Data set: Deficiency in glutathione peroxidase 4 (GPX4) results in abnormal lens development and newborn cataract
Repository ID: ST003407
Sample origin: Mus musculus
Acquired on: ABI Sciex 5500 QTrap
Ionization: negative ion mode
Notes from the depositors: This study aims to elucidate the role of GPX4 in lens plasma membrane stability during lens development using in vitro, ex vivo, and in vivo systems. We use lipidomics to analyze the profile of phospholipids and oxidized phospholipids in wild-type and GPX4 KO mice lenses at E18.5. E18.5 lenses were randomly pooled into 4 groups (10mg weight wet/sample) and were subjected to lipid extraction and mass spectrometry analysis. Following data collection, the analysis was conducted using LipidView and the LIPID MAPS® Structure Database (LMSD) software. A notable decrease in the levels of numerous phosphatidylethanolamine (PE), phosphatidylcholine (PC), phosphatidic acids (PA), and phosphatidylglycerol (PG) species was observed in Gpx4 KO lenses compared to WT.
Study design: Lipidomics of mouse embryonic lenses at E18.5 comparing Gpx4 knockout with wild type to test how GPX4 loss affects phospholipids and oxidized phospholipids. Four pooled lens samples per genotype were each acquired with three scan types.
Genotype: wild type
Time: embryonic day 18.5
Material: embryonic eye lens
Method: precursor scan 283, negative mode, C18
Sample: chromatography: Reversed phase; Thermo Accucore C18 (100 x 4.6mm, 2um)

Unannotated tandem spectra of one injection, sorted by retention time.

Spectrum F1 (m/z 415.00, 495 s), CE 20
[271.00,179], [306.95,216], [311.00,161], [314.99,135], [328.99,229], [334.99,274], [354.94,395], [374.92,237], [394.91,328], [414.95,1000]

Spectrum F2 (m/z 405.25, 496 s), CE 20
[172.11,268], [186.15,230], [260.97,224], [300.98,173], [316.99,208], [324.98,215], [344.92,226], [364.93,231], [384.92,230], [404.93,1000]

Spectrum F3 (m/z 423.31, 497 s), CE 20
[278.97,154], [298.98,335], [313.17,146], [323.00,166], [342.96,320], [362.92,176], [382.90,194], [402.92,305], [422.96,330], [423.24,1000]

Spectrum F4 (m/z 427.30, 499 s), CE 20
[303.01,143], [307.04,215], [319.00,159], [322.99,206], [340.98,122], [346.96,273], [366.95,341], [386.90,232], [406.92,320], [426.92,1000]

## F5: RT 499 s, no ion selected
[535.60,1000]

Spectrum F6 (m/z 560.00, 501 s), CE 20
[222.99,296], [283.05,196], [303.01,503], [415.94,224], [455.89,279], [479.88,246], [499.92,285], [519.85,207], [539.89,525], [559.90,1000]

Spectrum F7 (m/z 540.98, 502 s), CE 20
[316.99,174], [336.96,181], [357.00,298], [374.90,212], [377.05,216], [416.90,263], [473.22,190], [480.91,285], [520.89,324], [540.90,1000]

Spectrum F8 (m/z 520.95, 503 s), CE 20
[337.02,200], [356.97,394], [376.95,216], [400.93,220], [420.92,241], [440.93,320], [460.89,394], [480.92,448], [500.89,387], [520.89,1000]

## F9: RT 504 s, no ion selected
[407.00,667], [414.00,1000], [435.80,222], [540.57,556]

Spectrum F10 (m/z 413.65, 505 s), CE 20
[159.01,593], [172.35,265], [306.05,186], [313.94,177], [330.03,230], [353.90,301], [373.04,221], [373.89,239], [394.05,186], [413.80,1000]

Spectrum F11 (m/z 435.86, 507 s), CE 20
[312.04,90], [316.00,115], [321.86,103], [332.01,95], [335.96,138], [355.96,156], [375.90,163], [395.97,201], [415.91,196], [436.00,1000]

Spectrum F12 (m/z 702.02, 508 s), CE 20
[317.01,312], [344.92,284], [445.96,330], [517.87,459], [538.09,339], [581.96,303], [641.91,413], [662.00,266], [681.82,321], [701.86,1000]
